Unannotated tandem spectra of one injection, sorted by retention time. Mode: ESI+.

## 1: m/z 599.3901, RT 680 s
mass	I [%]
599.3970	100
216.1211	27
184.1060	20
298.2010	19
385.1280	16
123.1160	15
102.0990	13
477.7631	8
335.9021	5
581.2551	5

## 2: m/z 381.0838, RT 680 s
mass	I [%]
217.0271	100
165.0211	39
363.3100	20
362.9190	15
232.8810	8
189.0261	7
248.9971	6
222.9851	6
136.9570	6
122.9830	5

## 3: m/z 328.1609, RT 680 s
mass	I [%]
239.1070	100
221.1481	73
99.0151	30
225.0181	29
123.0870	16
143.0160	12
102.0490	12
228.0370	11
56.9330	9
202.1810	8

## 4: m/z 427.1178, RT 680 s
mass	I [%]
203.1080	100
139.1001	29
185.0901	25
121.0991	15
71.0611	14
56.9361	9
133.0560	6

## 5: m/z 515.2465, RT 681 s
mass	I [%]
118.9830	100
469.2460	99
123.0761	91
136.9311	67
121.0081	46
196.9891	35
236.9841	35
102.0931	32
239.0260	31
358.7880	31

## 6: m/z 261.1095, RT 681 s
mass	I [%]
243.1650	100
218.8760	76
159.9630	53
133.0631	52
56.9930	49
201.0720	45
173.0441	43
54.9551	42
149.1310	41
107.0240	39

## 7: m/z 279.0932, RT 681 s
mass	I [%]
149.9870	100
148.9780	92
56.9701	21
101.0290	17
219.9731	10
58.0590	8
80.9060	7
123.0961	7
164.0221	7
68.9970	6

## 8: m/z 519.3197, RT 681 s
mass	I [%]
102.0850	100
483.3810	56
298.9630	52
419.1201	28
123.1010	19
136.1550	16
344.9120	15
61.9131	11
184.1740	11
414.9921	10

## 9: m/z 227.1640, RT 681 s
mass	I [%]
54.9341	100
83.0741	53
72.9571	19
209.1820	10
57.0100	8
121.0220	8
69.0571	7
95.1311	6
123.0060	5
107.0470	5

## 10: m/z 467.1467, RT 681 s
mass	I [%]
394.1641	100
393.1130	29
450.1200	22
123.1050	12
337.9680	11
337.0860	9

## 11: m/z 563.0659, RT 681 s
mass	I [%]
202.0400	100
545.2061	73
149.1350	64
400.1450	62
391.8440	62
481.1380	47
418.9660	47
139.9590	44
474.9261	43
270.1660	43

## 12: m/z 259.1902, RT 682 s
mass	I [%]
241.0550	100
111.1420	62
215.0441	56
101.0540	56
129.0070	53
94.9801	52
175.0721	47
199.0840	45
134.9700	43
98.9980	43

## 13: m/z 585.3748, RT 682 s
mass	I [%]
216.0650	100
102.1320	76
123.0690	74
202.0390	66
371.2000	63
184.1830	52
284.1601	50
158.1600	36
385.0730	29
325.7561	21

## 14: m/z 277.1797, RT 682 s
mass	I [%]
149.0251	100
57.0241	13
219.0730	6
133.0200	5

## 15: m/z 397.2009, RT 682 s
mass	I [%]
119.0540	100
120.9830	30
133.0860	21
379.2930	15
199.1440	14
197.0100	14
123.0590	14
201.9651	9
239.0161	9
209.1321	7

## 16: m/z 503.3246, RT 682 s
mass	I [%]
88.0760	100
86.0871	77
467.3740	72
299.0251	49
120.9950	41
409.3141	38
119.0150	34
123.1041	30
437.3200	23
299.3350	22

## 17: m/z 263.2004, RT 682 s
mass	I [%]
221.1270	100
163.9930	44
164.9921	36
163.0470	28
245.1270	24
203.0820	19
133.0801	18
81.0051	14
95.0931	13
161.0330	12

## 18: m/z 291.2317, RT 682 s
mass	I [%]
121.1251	100
56.9851	42
197.1180	37
273.1150	32
243.2850	24
81.0920	15
105.1350	15
108.9681	15
95.0510	13
58.9980	11

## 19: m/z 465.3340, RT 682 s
mass	I [%]
362.0050	100
132.9660	73
432.0010	42
147.0030	37
133.9790	32
167.0850	29
120.9710	25
279.2460	20
342.9971	20
298.0960	20

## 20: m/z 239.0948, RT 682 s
mass	I [%]
222.1650	100
130.1200	83
111.0740	70
91.0440	52
158.1340	50
166.0621	49
57.0390	45
88.9990	39
103.0190	37
73.0401	36

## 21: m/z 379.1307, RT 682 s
mass	I [%]
123.0380	100
361.0950	70
250.1450	66
56.9790	59
202.2100	57
319.2361	51
184.1890	46
232.1460	43
284.7730	41
83.0671	41

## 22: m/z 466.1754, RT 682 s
mass	I [%]
393.0771	100
337.0341	17
449.2371	14

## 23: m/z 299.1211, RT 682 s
mass	I [%]
281.0370	100
164.9810	19
134.9890	15
133.0730	13
117.1480	9
134.0890	8
162.9140	8
195.1871	8
56.9141	7
81.0220	5

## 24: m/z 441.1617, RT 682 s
mass	I [%]
99.0421	100
352.0471	32
119.0490	25
123.0710	10
423.2631	5

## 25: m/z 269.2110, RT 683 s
mass	I [%]
99.0950	100
54.9071	35
56.9751	12
69.0380	7
251.0810	5
71.0020	5
164.9980	4

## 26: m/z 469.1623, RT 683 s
mass	I [%]
319.1030	100
133.0130	87
451.1291	55
452.1241	33
202.0171	21
102.1020	20
423.1830	16
279.0840	16
341.1001	15
81.0541	13

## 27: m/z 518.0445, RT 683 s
mass	I [%]
61.9710	100
239.1030	12
220.9641	12
240.1320	10
193.1061	10
72.9370	9
447.1041	9
119.0321	9
123.0610	9
265.0341	8

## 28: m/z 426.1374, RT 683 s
mass	I [%]
270.9641	100
228.8760	93
102.0810	80
184.1210	51
202.1411	40
101.0891	36
56.9750	30
408.2790	28
302.1691	28
84.0330	28

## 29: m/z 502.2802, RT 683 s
mass	I [%]
119.1011	100
135.1660	24
355.0301	19
415.1540	14
95.1180	14
485.1580	13
123.1611	12
133.0210	12
483.9321	10
402.2540	10

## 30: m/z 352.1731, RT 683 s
mass	I [%]
99.0031	100
212.0070	24
102.1000	9
202.1140	9
123.1530	8
171.1270	7
81.0181	6
101.1130	5
58.9441	5
229.0461	5

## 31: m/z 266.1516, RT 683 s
mass	I [%]
224.1840	100
248.1930	64
133.0091	49
178.0951	47
196.0580	45
125.0321	43
109.0440	41
124.1570	36
95.0411	34
83.9720	33

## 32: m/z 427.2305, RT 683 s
mass	I [%]
203.1010	100
139.0860	27
185.0831	22
71.0671	14
56.9670	9
133.0270	5
427.2300	5

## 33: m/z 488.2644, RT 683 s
mass	I [%]
119.0770	100
73.9660	79
488.2700	29
135.0360	18
102.0910	6
415.0410	5
415.3530	4

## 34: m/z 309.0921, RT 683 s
mass	I [%]
58.9771	100
123.0201	48
56.9450	18
249.1030	11
291.2770	9
81.0750	8
127.0261	6
121.0520	6
290.8690	5
69.0111	5

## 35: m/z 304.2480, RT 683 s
mass	I [%]
111.0620	100
113.1040	76
68.9751	35
99.0660	24
91.0331	9
215.0930	8
286.1611	8
54.9290	8
81.0610	7
199.1801	6

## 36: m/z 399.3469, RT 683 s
mass	I [%]
88.0370	100
199.1270	46
102.0320	44
111.0020	43
267.1290	38
123.0880	36
315.1131	36
365.3181	36
101.0450	35
85.1061	35

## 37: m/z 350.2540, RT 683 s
mass	I [%]
171.0320	100
133.0850	45
202.0130	33
209.0740	27
216.1010	27
184.1240	26
143.0390	24
98.9730	23
250.1211	21
146.9840	18

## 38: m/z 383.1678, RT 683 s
mass	I [%]
109.0921	100
203.0611	97
122.9820	92
327.1880	85
196.9810	71
166.9391	71
365.3751	66
365.0110	61
67.0411	55
219.0280	54

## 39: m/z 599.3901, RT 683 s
mass	I [%]
119.0861	100
498.2390	88
123.0950	72
101.9840	68
375.8571	57
202.0000	36
183.9430	33
84.0530	31
464.1960	29
246.0821	27

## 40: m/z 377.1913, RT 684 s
mass	I [%]
55.9981	100
335.1480	77
84.0461	71
125.0171	70
83.0490	53
86.0950	48
54.9251	39
107.0940	38
122.1300	36
115.0170	35

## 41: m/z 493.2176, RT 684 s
mass	I [%]
119.0770	100
135.0150	35
146.9610	22
68.9830	21
129.0460	17
196.0690	15
475.1890	14
134.0890	13
133.0460	12
149.9161	11

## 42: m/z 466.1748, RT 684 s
mass	I [%]
394.0470	100
393.0740	34
450.1100	18
338.1270	9
337.1200	6
123.0101	5
410.9490	5
181.1510	4
414.3201	4

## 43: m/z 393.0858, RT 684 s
mass	I [%]
337.0161	100
83.0250	20
56.9841	7
162.9780	6
174.9151	4

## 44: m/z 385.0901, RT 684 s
mass	I [%]
225.0190	100
239.0611	47
221.1210	42
299.0211	24
102.0741	23
166.9990	21
227.0760	21
149.0341	20
334.9470	17
91.0930	16

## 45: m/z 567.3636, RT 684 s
mass	I [%]
567.3600	100
485.2660	26
526.2430	16
201.9500	7
123.0590	7
84.1030	6
284.1290	5
426.0790	4
549.2991	3
526.6271	3

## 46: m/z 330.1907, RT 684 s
mass	I [%]
90.9901	100
123.1090	47
84.9790	43
148.9931	42
98.9110	29
115.0321	28
81.0630	18
295.1360	16
56.9470	14
223.0761	14

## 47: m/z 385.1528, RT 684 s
mass	I [%]
227.0750	100
225.0810	63
223.0280	42
241.0700	39
149.0280	28
221.0561	27
297.0890	25
299.0620	23
239.1501	23
91.0090	21

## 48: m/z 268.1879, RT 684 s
mass	I [%]
250.1691	100
57.0360	28
239.9331	23
86.0630	21
123.1270	17
226.1230	16
186.2300	16
177.0910	16
150.0811	15
151.1711	15

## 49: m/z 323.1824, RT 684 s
mass	I [%]
123.0270	100
99.0241	99
305.3260	86
120.9990	81
304.9310	50
287.1400	45
227.0760	44
135.0520	43
235.0960	41
161.0690	38

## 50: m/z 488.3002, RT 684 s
mass	I [%]
74.0270	100
119.0431	99
135.0520	17
415.1141	11
470.2730	10
133.0340	7
280.9920	4
202.1180	4

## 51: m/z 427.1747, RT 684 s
mass	I [%]
203.0901	100
139.0780	27
185.0611	21
121.1350	12
71.0141	11
133.0750	5

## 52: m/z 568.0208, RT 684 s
mass	I [%]
526.8230	100
426.7761	57
284.9071	52
202.2080	39
550.1191	32
479.7641	30
508.2420	25
448.0730	23
84.0810	23
430.0080	22

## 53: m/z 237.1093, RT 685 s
mass	I [%]
219.1380	100
135.0520	81
109.1111	76
121.1111	75
95.0890	72
58.9220	71
91.0120	69
57.0240	68
137.0060	64
220.0120	60

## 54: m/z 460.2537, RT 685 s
mass	I [%]
119.0861	100
135.0690	27
225.0181	21
216.1300	16
240.0631	13
300.0280	13
226.0791	12
167.0760	12
148.9541	11
239.0591	10

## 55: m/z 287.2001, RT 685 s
mass	I [%]
202.0070	100
201.0580	47
99.0010	28
269.1520	17
69.0690	17
111.1430	17
135.1100	12
113.0951	9
85.0630	9
171.0730	9

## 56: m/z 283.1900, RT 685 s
mass	I [%]
142.0331	100
88.0701	37
54.8911	11

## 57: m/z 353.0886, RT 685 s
mass	I [%]
189.0540	100
165.0640	50
98.9450	43
335.1800	31
122.9180	13
307.0650	12
132.9890	11
293.0640	11
71.0220	11
121.0870	10

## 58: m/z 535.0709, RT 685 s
mass	I [%]
61.9571	100
517.8760	14
239.1101	13
241.1580	10
518.2390	9
102.0871	9
485.2010	8
476.2780	7
221.0590	7
250.0070	7

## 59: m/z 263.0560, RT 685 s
mass	I [%]
221.0730	100
163.9610	74
165.0240	65
95.1260	32
245.2191	29
203.0880	26
162.9700	23
123.0610	20
81.0190	19
217.0970	17

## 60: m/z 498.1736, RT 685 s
mass	I [%]
452.2540	100
451.1140	25
423.2141	11
123.1471	6
422.3140	5

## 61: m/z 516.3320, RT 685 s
mass	I [%]
102.0721	100
119.0570	22
103.1080	21
123.0811	16
202.0891	14
216.0720	12
239.0650	8
379.3121	7
120.1121	7
85.0960	7

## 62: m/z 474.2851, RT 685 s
mass	I [%]
119.1400	100
59.9501	73
133.0340	21
135.0040	21
216.0730	10
99.0840	9
202.0341	8
58.9830	7
259.9991	7
415.3031	7

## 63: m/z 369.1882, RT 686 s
mass	I [%]
299.0230	100
149.0621	95
167.0161	81
327.0500	26
281.0891	19
72.9970	6
225.0601	6
91.0350	5

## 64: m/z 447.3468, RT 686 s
mass	I [%]
133.0961	100
297.1030	33
134.0531	19
119.0500	14
279.1260	11
135.0540	10
80.9560	6
150.9970	6
148.9961	6
129.1590	4

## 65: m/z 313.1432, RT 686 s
mass	I [%]
149.0450	100
91.0011	92
139.1150	76
203.0910	66
226.0520	64
187.0341	56
92.0570	52
54.8940	47
81.0110	45
56.9860	36

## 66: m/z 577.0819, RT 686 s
mass	I [%]
103.9751	100
202.1131	64
476.8320	59
133.1551	40
299.0690	26
526.8470	23
375.9441	21
119.0260	20
344.9870	18
341.0370	16

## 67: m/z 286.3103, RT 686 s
mass	I [%]
200.9670	100
135.0390	13

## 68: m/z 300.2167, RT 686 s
mass	I [%]
86.0561	100
282.1050	68
123.1020	51
81.0380	24
202.0730	23
56.9650	20
84.9930	16
143.0991	14
215.9670	14
164.8640	13

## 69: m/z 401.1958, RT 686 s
mass	I [%]
119.1430	100
105.0981	87
122.9510	18
383.2440	11
60.9170	9
181.1520	8
95.1191	7
327.1640	6
111.0720	5
250.1240	5

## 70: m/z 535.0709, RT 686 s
mass	I [%]
299.0570	100
415.1461	21
281.1330	16
149.0730	14
503.0630	12
167.0491	12
344.9070	11
414.8190	11
358.7470	8
223.0691	6

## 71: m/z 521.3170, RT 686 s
mass	I [%]
521.3160	100
123.1500	25
216.1930	24
453.1570	24
284.7330	21
202.0800	17
485.3221	14
184.1150	10
503.1710	9
391.6650	9

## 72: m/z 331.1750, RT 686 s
mass	I [%]
98.9540	100
108.0270	33
271.0310	24
228.9560	19
313.2040	14
295.1841	13
123.1260	12
91.0101	12
117.0131	11
148.9771	10

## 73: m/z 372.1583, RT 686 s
mass	I [%]
286.0240	100
110.9590	91
129.0880	82
72.9400	69
91.0470	63
176.1510	60
101.1010	47
147.0101	42
356.2010	36
129.9780	33

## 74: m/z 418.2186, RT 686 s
mass	I [%]
119.0930	100
120.1551	94
121.1040	29
229.1230	11
105.0620	10
142.0180	8
383.2550	7
135.0950	6
132.9740	5
88.0681	5

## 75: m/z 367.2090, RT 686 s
mass	I [%]
203.0870	100
244.0530	19
307.1390	12
225.9960	10
58.9420	6
121.0250	4
202.0320	4
145.0081	4
349.2960	4

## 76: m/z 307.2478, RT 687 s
mass	I [%]
121.0960	100
58.9081	50
213.0390	34
289.2330	27
109.1091	18
83.1000	17
246.9360	15
100.0301	13
97.0790	13
165.0410	12

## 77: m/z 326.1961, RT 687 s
mass	I [%]
58.9140	100
57.0160	62
193.9400	29
183.1050	29
121.0980	23
71.0200	22
85.0580	18
88.0690	17
267.1070	15
179.0020	14

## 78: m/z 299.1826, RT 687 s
mass	I [%]
281.1111	100
164.9500	15
133.0860	14
135.0051	13
117.0950	12
56.9450	9
68.9351	7
195.0540	7
54.9510	7
134.0880	6

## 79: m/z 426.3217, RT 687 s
mass	I [%]
102.1130	100
229.0470	97
270.9630	95
302.1901	74
100.9840	73
202.0750	53
100.1211	42
123.0761	42
184.0271	40
84.0870	34

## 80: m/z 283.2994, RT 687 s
mass	I [%]
142.0280	100
88.0711	37
54.9030	11

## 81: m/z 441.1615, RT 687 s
mass	I [%]
119.1171	100
120.0020	93
123.1031	76
216.0020	69
335.1811	68
102.0100	62
98.9930	45
202.1460	44
353.1110	42
99.9991	30

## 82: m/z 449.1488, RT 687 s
mass	I [%]
393.1270	100
337.0260	69
133.0450	5

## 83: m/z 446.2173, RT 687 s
mass	I [%]
119.0591	100
135.0760	26
99.0591	16
147.0180	14
133.0620	13
359.9431	13
68.9321	9
129.0901	9
149.0690	6
91.0481	4

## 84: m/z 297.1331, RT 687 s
mass	I [%]
134.0540	100
133.0921	76
165.9361	9
228.0350	8
165.0620	8
68.9941	7
83.0220	6
81.0350	6
227.0480	5
91.0390	5

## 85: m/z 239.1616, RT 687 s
mass	I [%]
91.0641	100
220.9331	72
221.2341	61
56.9560	57
73.0540	55
105.0601	49
95.0780	37
123.1151	36
165.0280	35
109.0370	35

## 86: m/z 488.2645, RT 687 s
mass	I [%]
119.0191	100
74.0520	92
120.0520	34
135.0500	24
75.0940	17
416.2390	7
136.0040	7
471.1971	5
279.0871	4
129.0740	4

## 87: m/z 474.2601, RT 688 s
mass	I [%]
119.1091	100
59.9921	75
135.0410	21
415.2990	9
133.0400	6
216.1570	6
281.0930	6
58.9851	6
123.1240	5
111.0670	4

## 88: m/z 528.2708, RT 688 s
mass	I [%]
114.0220	100
119.1050	21
327.0850	9
88.0490	7
133.0180	5

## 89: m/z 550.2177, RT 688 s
mass	I [%]
240.0590	100
239.0230	88
241.0490	57
372.1290	55
242.0990	51
222.0850	46
493.1350	46
226.9670	41
221.0950	40
225.1750	39

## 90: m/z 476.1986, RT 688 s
mass	I [%]
372.0981	100
227.0130	100
202.1660	93
222.0050	75
240.1530	74
301.1170	70
222.9930	69
123.0940	62
241.9731	60
241.0950	56

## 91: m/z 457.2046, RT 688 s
mass	I [%]
457.2061	100
119.0950	78
102.0841	25
133.1521	18
202.0250	18
123.0080	16
407.1331	15
439.3080	13
137.0521	12
121.1340	9

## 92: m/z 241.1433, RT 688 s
mass	I [%]
57.0051	100
69.0650	90
223.0760	86
81.0690	79
83.0930	69
185.0860	64
95.0550	55
105.0051	53
85.0321	48
97.1110	48

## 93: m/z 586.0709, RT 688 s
mass	I [%]
130.0531	100
84.0880	11
216.1581	11
172.1800	10
112.0330	10
275.0990	7
437.1871	7
68.8911	7
184.2081	7
209.9381	7

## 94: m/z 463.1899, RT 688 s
mass	I [%]
359.9550	100
430.1050	40
359.0450	35
148.9700	23
342.0360	23
133.0900	20
90.9610	14
73.0180	11
223.0491	9
329.1341	9

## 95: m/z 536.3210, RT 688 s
mass	I [%]
299.0251	100
415.0340	36
281.0150	21
148.9790	19
121.9980	15
345.1170	14
167.1310	13
358.9990	11
503.1300	11
221.0720	10

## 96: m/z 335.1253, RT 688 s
mass	I [%]
120.9861	100
241.0730	83
148.9630	77
123.1520	38
317.1760	29
285.1160	21
143.0461	19
202.1030	17
197.0690	17
95.0420	16

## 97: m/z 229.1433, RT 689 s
mass	I [%]
100.0500	100
107.9871	39
95.0701	35
68.9741	28
55.0101	26
83.0981	20
109.1320	16
66.9260	16
114.0700	16
96.0981	15

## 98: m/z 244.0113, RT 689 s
mass	I [%]
55.0420	100
159.9690	34
72.9851	31
84.9130	20
226.1190	19
215.9910	15
102.1181	12
144.0820	9
202.1020	9
198.1620	8

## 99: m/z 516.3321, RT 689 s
mass	I [%]
102.0791	100
103.1070	43
118.9490	39
61.9090	23
104.0141	23
86.0620	8
500.1900	7
85.0850	6
216.1221	6
239.2631	6

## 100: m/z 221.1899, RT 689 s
mass	I [%]
91.0780	100
73.0360	86
95.0670	15
165.0310	13
179.0891	13
137.0280	11
56.9781	11
161.0741	8
143.0000	7
105.0950	6

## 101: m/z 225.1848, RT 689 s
mass	I [%]
54.9390	100
104.9980	79
81.0011	48
146.9580	14
57.0051	13
79.0420	12
95.0421	11
109.0950	8
69.0291	8
151.0090	8

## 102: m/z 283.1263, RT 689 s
mass	I [%]
142.0730	100
88.0131	38
54.9621	12
119.1280	4

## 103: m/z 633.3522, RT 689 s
mass	I [%]
215.9170	100
419.1030	78
216.2630	76
202.0790	69
284.1900	39
526.5100	38
184.1681	37
298.2111	37
123.0590	35
284.8100	33

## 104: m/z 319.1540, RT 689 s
mass	I [%]
301.1840	100
121.0620	57
225.0771	39
104.9710	30
98.9750	28
241.1480	26
123.0950	14
203.1130	8
81.0310	8
144.9470	8

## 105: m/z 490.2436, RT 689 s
mass	I [%]
119.0820	100
74.0911	48
120.0580	34
135.1040	22
75.0390	18
75.9360	15
99.0160	9
132.9600	7
123.1590	7
121.0811	6

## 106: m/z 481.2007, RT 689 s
mass	I [%]
463.1950	100
347.0570	21
329.0551	11
202.0830	6
123.0890	5
95.0800	4
387.2630	4
195.0480	4

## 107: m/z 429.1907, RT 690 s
mass	I [%]
133.1281	100
134.0840	67
216.1680	58
119.0200	22
359.9860	16
120.0880	14
123.0690	11
81.0400	9
111.0060	7
99.1100	7

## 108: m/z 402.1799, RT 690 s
mass	I [%]
99.0561	100
225.9471	63
225.0480	61
296.0951	57
239.9740	55
100.0361	38
222.0540	37
239.0680	32
171.0710	27
300.1630	22

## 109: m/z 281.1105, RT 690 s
mass	I [%]
135.0370	100
107.0650	63
69.0230	40
56.9491	21
85.0120	16
60.9870	16
83.0571	16
111.0561	12
91.0520	10
119.0680	8

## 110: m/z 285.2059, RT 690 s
mass	I [%]
142.0320	100
98.9990	82
143.0960	79
144.0850	76
66.9451	62
85.0350	61
88.0900	50
57.0380	49
159.9590	48
84.0311	46

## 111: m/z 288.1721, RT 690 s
mass	I [%]
215.0100	100
159.0060	95
56.9901	34
115.9650	33
202.9980	20
201.9930	16
98.9980	14
68.9110	10
102.0860	10
135.1350	10

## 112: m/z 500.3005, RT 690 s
mass	I [%]
86.0541	100
58.9710	11
119.0910	11
74.0000	10
117.0490	7
454.1620	5
100.0451	5
285.1021	4

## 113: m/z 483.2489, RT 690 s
mass	I [%]
69.0010	100
465.1021	12
123.1420	10
102.0750	7
202.1810	7
348.9250	6
135.0610	6
423.2630	5
182.1491	5
391.8600	4

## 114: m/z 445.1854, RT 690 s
mass	I [%]
359.0180	100
91.0881	40
203.1030	39
204.0511	25
149.0291	25
166.9760	17
133.0741	17
340.9140	14
73.0320	11
225.0580	9

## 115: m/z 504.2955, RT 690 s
mass	I [%]
88.0181	100
90.0731	73
89.0850	37
119.0130	33
120.0440	12
468.3560	7
72.0520	6
86.0620	6
417.1550	5
334.6610	4

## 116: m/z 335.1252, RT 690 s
mass	I [%]
120.9810	100
242.0820	94
148.9180	81
56.9901	70
85.0450	66
294.3420	62
121.9181	62
318.1071	59
319.2431	46
317.8070	39

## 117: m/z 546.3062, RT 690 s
mass	I [%]
132.0800	100
119.0970	96
88.0350	44
114.0291	22
90.0570	21
135.0570	20
123.1230	16
102.0260	15
202.0700	13
528.2941	10

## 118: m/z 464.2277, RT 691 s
mass	I [%]
360.9930	100
133.0791	92
431.0970	42
343.0620	20
149.0900	19
359.2180	16
72.9810	15
123.0941	15
202.1660	14
91.0650	12

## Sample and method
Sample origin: Homo sapiens
MS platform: Orbitrap Eclipse
Preparation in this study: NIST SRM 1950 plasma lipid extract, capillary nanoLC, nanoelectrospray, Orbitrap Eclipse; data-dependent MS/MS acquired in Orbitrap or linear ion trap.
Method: MS/MS in quadrupole linear ion trap
Material: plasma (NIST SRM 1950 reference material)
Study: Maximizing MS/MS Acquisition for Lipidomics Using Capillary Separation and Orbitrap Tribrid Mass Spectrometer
